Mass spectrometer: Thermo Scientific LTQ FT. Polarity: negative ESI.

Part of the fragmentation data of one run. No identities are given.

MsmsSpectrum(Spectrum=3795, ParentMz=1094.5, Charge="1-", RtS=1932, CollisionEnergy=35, mz=[1048.3], intensity=[100.0])

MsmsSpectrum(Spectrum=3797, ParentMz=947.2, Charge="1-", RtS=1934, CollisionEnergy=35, mz=[741.0, 742.2, 723.1, 755.1, 724.2], intensity=[100.0, 30.3, 13.7, 7.8, 4.4])

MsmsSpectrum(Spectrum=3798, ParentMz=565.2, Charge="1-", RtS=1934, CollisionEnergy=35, mz=[518.5, 178.9, 339.1], intensity=[100.0, 25.6, 4.3])

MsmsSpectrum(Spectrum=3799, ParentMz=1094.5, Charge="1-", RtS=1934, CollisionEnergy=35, mz=[1048.2], intensity=[100.0])

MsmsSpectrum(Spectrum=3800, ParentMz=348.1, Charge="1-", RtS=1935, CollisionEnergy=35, mz=[304.0, 207.0, 290.8, 305.0, 208.0], intensity=[100.0, 94.3, 25.2, 4.3, 3.0])

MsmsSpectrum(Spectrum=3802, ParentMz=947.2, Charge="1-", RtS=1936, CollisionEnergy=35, mz=[741.1, 742.1, 723.1, 755.1, 724.1], intensity=[100.0, 29.9, 15.3, 7.0, 3.8])

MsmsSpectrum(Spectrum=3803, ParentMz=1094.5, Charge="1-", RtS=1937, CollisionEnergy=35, mz=[1048.2], intensity=[100.0])

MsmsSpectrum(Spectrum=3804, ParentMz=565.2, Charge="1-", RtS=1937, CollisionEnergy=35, mz=[518.7, 518.0, 179.0, 519.6, 339.1, 496.8, 271.1, 520.9, 427.6, 503.3, 546.1, 322.8], intensity=[100.0, 33.5, 27.9, 6.6, 4.0, 3.3, 3.2, 2.8, 2.5, 2.4, 2.2, 2.2])

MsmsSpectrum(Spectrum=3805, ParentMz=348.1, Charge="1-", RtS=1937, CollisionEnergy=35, mz=[304.0, 207.0, 290.8, 305.1, 208.1, 278.9], intensity=[100.0, 98.2, 28.7, 4.3, 3.1, 2.7])

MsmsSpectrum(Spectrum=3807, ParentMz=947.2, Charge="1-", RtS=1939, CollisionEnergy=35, mz=[741.1, 742.1, 723.1, 755.0, 724.1, 756.2], intensity=[100.0, 29.1, 15.5, 6.6, 4.2, 2.4])

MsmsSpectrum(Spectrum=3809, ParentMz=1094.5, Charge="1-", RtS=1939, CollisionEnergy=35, mz=[1048.3], intensity=[100.0])

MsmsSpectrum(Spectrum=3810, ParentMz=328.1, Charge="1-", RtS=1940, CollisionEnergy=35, mz=[310.1, 311.0], intensity=[100.0, 19.1])

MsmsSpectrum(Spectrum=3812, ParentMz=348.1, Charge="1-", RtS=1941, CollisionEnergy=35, mz=[304.1, 206.9, 290.9, 305.2, 208.1, 279.0], intensity=[100.0, 96.8, 25.6, 4.9, 3.2, 3.0])

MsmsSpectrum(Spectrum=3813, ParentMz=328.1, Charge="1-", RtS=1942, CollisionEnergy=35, mz=[310.1, 311.2, 234.0], intensity=[100.0, 16.8, 2.1])

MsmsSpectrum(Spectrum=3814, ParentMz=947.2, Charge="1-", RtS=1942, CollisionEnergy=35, mz=[741.0, 742.1, 723.1, 724.1, 755.1], intensity=[100.0, 24.4, 11.8, 6.8, 6.0])

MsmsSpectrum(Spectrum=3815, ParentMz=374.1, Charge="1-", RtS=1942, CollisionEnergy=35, mz=[328.0, 341.1, 342.1], intensity=[100.0, 73.1, 15.6])

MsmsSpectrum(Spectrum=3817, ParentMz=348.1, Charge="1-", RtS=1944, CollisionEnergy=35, mz=[206.9, 304.0, 290.8, 305.2, 208.0, 279.0], intensity=[100.0, 93.3, 26.6, 5.9, 3.2, 2.2])

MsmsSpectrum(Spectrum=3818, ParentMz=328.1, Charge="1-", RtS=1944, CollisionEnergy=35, mz=[310.1, 311.0], intensity=[100.0, 17.7])

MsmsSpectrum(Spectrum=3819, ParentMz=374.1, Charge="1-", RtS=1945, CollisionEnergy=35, mz=[328.0, 341.0, 342.0, 343.0], intensity=[100.0, 72.7, 14.6, 2.8])

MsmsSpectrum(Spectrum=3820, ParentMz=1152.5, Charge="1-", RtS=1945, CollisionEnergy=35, mz=[1106.2, 1104.4], intensity=[100.0, 2.7])

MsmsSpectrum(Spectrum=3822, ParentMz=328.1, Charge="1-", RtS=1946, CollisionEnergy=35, mz=[310.1, 311.2], intensity=[100.0, 20.6])

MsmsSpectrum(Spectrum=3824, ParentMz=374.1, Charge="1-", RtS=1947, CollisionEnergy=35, mz=[328.0, 341.1, 342.1], intensity=[100.0, 72.5, 14.6])

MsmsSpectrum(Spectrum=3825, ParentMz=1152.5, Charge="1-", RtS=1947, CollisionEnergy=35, mz=[1106.4, 1104.2], intensity=[100.0, 2.2])

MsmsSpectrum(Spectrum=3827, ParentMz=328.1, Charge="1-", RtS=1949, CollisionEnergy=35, mz=[310.0, 311.0, 234.0], intensity=[100.0, 18.7, 2.0])

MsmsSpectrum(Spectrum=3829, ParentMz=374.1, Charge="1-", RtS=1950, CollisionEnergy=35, mz=[328.0, 341.0, 342.0, 343.1], intensity=[100.0, 63.0, 13.7, 2.3])

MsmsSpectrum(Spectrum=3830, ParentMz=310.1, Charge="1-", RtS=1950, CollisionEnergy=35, mz=[134.9, 160.9, 294.9, 252.1, 296.0, 242.8, 267.0, 253.1, 162.0, 136.0, 283.1, 133.0, 160.0, 174.9, 284.1, 268.0, 149.1, 264.3, 251.4, 218.9], intensity=[100.0, 96.2, 91.2, 33.1, 29.7, 21.5, 16.5, 15.7, 13.0, 11.9, 11.4, 8.8, 8.4, 7.3, 6.1, 4.7, 3.8, 3.4, 2.5, 2.2])

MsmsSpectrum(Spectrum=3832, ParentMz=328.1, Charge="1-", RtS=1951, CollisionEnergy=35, mz=[310.1, 311.1, 234.1], intensity=[100.0, 19.8, 2.1])

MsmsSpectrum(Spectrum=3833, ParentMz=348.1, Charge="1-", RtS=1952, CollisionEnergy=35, mz=[304.0, 207.0, 290.8, 305.1, 208.1, 278.9], intensity=[100.0, 99.2, 26.9, 6.1, 3.2, 2.8])

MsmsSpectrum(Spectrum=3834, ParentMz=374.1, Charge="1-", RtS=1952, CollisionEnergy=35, mz=[328.0, 341.0, 342.0], intensity=[100.0, 58.6, 9.8])

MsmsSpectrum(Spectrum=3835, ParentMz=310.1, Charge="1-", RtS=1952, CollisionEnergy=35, mz=[134.9, 295.0, 160.9, 296.1, 252.0, 242.7, 136.1, 267.1, 283.1, 268.1, 161.9, 160.1, 284.2, 175.0, 252.9, 134.0, 149.0, 133.0, 264.1], intensity=[100.0, 93.1, 83.8, 47.3, 39.7, 30.3, 17.7, 17.2, 16.5, 15.2, 13.8, 11.7, 8.9, 7.0, 6.7, 4.8, 4.8, 4.2, 2.7])

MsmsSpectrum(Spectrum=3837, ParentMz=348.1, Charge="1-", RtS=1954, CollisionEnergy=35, mz=[207.0, 304.0, 290.8, 305.0, 208.0, 278.8], intensity=[100.0, 98.4, 25.8, 5.0, 3.1, 2.6])

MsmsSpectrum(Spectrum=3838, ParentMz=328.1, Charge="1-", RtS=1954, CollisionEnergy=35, mz=[310.1, 311.1], intensity=[100.0, 19.4])

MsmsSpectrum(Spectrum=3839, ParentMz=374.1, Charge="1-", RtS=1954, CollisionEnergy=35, mz=[328.0, 341.1, 342.1, 304.9, 328.8], intensity=[100.0, 46.4, 12.2, 2.4, 2.0])

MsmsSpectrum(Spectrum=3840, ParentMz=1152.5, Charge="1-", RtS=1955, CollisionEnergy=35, mz=[1106.2, 1105.6], intensity=[100.0, 5.9])

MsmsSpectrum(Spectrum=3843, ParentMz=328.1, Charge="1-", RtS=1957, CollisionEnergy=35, mz=[310.1, 311.1], intensity=[100.0, 21.3])

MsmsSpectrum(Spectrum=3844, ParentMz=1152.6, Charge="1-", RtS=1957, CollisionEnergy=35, mz=[1106.3], intensity=[100.0])

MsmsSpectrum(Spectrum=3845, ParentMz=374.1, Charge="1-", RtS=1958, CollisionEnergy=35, mz=[327.9, 341.0, 342.0, 328.9, 288.9, 304.8, 355.2, 273.1, 329.9, 305.9], intensity=[100.0, 51.2, 12.9, 9.9, 8.0, 6.7, 3.1, 2.5, 2.5, 2.0])

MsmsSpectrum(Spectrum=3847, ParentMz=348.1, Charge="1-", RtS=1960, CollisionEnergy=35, mz=[304.0, 207.0, 290.9, 305.1, 208.1, 279.0], intensity=[100.0, 95.1, 26.2, 4.4, 3.3, 2.4])

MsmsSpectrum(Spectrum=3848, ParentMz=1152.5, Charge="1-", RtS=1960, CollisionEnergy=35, mz=[1106.3], intensity=[100.0])

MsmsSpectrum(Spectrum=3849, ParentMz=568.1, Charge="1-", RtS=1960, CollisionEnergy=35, mz=[347.9, 207.0, 304.2, 506.1, 521.9, 218.8, 500.5, 523.0, 498.9, 521.0, 549.9, 348.9, 535.7, 501.3, 402.2, 549.0, 487.1], intensity=[100.0, 23.8, 14.9, 9.6, 6.9, 5.3, 5.2, 4.9, 4.5, 3.7, 3.4, 2.9, 2.8, 2.7, 2.2, 2.1, 2.1])

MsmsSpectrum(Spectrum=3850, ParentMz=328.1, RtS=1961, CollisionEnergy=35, mz=[310.1, 311.0, 283.0, 270.9, 285.0, 268.9], intensity=[100.0, 16.8, 3.8, 3.5, 3.2, 2.3])

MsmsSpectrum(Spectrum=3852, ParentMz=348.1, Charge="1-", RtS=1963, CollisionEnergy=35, mz=[304.0, 207.0, 290.9, 305.2, 208.1, 278.8], intensity=[100.0, 97.4, 26.0, 3.7, 2.9, 2.0])

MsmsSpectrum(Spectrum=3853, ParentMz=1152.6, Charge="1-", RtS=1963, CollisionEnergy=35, mz=[1106.2], intensity=[100.0])

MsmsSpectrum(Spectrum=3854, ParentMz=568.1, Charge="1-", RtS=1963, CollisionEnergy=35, mz=[347.9, 304.1, 207.1, 521.5, 348.8, 499.9, 484.4, 218.9, 550.2, 432.9, 506.2, 498.9, 479.3, 523.1, 487.8, 271.3, 357.0], intensity=[100.0, 27.7, 17.6, 10.0, 5.3, 4.5, 3.6, 3.6, 3.4, 2.8, 2.7, 2.4, 2.3, 2.3, 2.2, 2.1, 2.1])

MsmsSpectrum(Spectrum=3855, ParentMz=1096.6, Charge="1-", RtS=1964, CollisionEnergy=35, mz=[1050.3, 1048.4], intensity=[100.0, 2.1])

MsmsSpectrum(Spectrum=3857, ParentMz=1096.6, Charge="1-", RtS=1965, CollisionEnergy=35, mz=[1050.3], intensity=[100.0])

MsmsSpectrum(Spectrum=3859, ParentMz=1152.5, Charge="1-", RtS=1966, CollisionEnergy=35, mz=[1106.4, 1105.7], intensity=[100.0, 6.9])

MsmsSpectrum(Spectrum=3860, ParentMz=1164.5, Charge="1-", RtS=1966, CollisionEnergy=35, mz=[1118.1], intensity=[100.0])

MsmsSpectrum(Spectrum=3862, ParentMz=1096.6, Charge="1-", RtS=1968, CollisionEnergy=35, mz=[1050.2], intensity=[100.0])

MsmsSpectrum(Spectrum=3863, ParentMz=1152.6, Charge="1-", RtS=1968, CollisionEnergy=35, mz=[1106.3], intensity=[100.0])

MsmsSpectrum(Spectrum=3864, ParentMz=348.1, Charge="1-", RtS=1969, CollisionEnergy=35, mz=[304.0, 207.0, 290.9, 305.0, 208.1, 278.9], intensity=[100.0, 98.9, 25.6, 5.8, 3.0, 2.2])

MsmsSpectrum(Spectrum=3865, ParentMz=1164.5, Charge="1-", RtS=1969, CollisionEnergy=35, mz=[1118.1], intensity=[100.0])

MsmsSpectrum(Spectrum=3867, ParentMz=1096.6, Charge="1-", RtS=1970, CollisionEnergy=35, mz=[1050.3], intensity=[100.0])

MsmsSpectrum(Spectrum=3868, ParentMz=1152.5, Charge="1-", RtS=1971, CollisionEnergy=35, mz=[1106.2], intensity=[100.0])

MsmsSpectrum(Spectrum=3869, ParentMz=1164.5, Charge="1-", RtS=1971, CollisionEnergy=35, mz=[1118.2], intensity=[100.0])

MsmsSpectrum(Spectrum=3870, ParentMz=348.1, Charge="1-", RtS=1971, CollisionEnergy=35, mz=[304.1, 207.0, 290.9, 208.0, 305.1], intensity=[100.0, 95.7, 27.9, 7.1, 6.9])

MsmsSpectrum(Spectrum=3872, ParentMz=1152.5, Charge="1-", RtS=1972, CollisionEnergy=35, mz=[1106.3], intensity=[100.0])

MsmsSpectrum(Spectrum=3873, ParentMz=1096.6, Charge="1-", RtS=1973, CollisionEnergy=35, mz=[1050.2], intensity=[100.0])

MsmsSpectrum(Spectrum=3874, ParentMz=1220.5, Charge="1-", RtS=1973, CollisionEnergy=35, mz=[1174.1, 1106.4], intensity=[100.0, 2.5])

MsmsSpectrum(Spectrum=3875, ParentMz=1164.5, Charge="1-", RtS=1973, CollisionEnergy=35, mz=[1118.1, 1116.2], intensity=[100.0, 3.0])
